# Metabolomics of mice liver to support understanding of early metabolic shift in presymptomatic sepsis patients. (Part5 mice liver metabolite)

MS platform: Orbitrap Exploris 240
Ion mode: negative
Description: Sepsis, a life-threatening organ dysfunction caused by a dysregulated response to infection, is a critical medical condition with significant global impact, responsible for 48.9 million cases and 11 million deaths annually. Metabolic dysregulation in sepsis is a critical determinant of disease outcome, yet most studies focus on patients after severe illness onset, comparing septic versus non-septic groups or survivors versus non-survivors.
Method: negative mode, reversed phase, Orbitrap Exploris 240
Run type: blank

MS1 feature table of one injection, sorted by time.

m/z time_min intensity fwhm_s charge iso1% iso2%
403.849 14.64 3.5e4 6 - - -
624.707 14.64 3.3e4 5 - - -
330.899 14.64 2.9e4 13 - - -
256.868 14.65 3.3e4 15 - - -
544.818 14.65 3.2e4 21 - - -
463.890 14.65 3.1e4 5 - - -
316.801 14.66 4.7e4 32 - - -
358.841 14.66 4.3e4 16 - - -
238.858 14.66 3.3e4 5 - - -
209.919 14.66 3.3e4 8 - - -
394.817 14.66 3.0e4 5 - - -
156.895 14.66 2.8e4 10 - - -
147.939 14.67 3.7e4 9 - - -
327.831 14.67 3.6e4 11 - - -
214.880 14.67 3.1e4 14 - - -
191.937 14.67 3.1e4 8 - - -
624.804 14.67 3.0e4 3 - - -
343.893 14.68 3.3e4 9 - - -
327.906 14.68 3.1e4 9 - - -
208.977 14.68 2.9e4 12 - - -
594.837 14.68 2.6e4 5 - - -
293.178 14.68 2.5e4 7 - - -
199.851 14.69 5.6e4 5 - - -
385.163 14.69 4.6e4 15 - - -
187.098 14.69 4.2e4 11 - - -
197.924 14.69 4.0e4 9 - - -
605.758 14.69 3.5e4 8 - - -
222.841 14.69 3.1e4 5 - - -
210.916 14.69 2.9e4 8 - - -
129.933 14.69 2.9e4 6 - - -
159.887 14.69 2.9e4 7 - - -
407.879 14.69 2.9e4 5 - - -
321.872 14.69 2.7e4 11 - - -
500.784 14.71 8.4e4 2 - - -
527.808 14.71 5.8e4 16 - - -
216.870 14.71 4.5e4 30 - - -
102.942 14.71 4.2e4 7 - - -
136.872 14.71 3.8e4 33 - - -
236.879 14.71 3.6e4 14 - - -
280.869 14.71 3.4e4 8 - - -
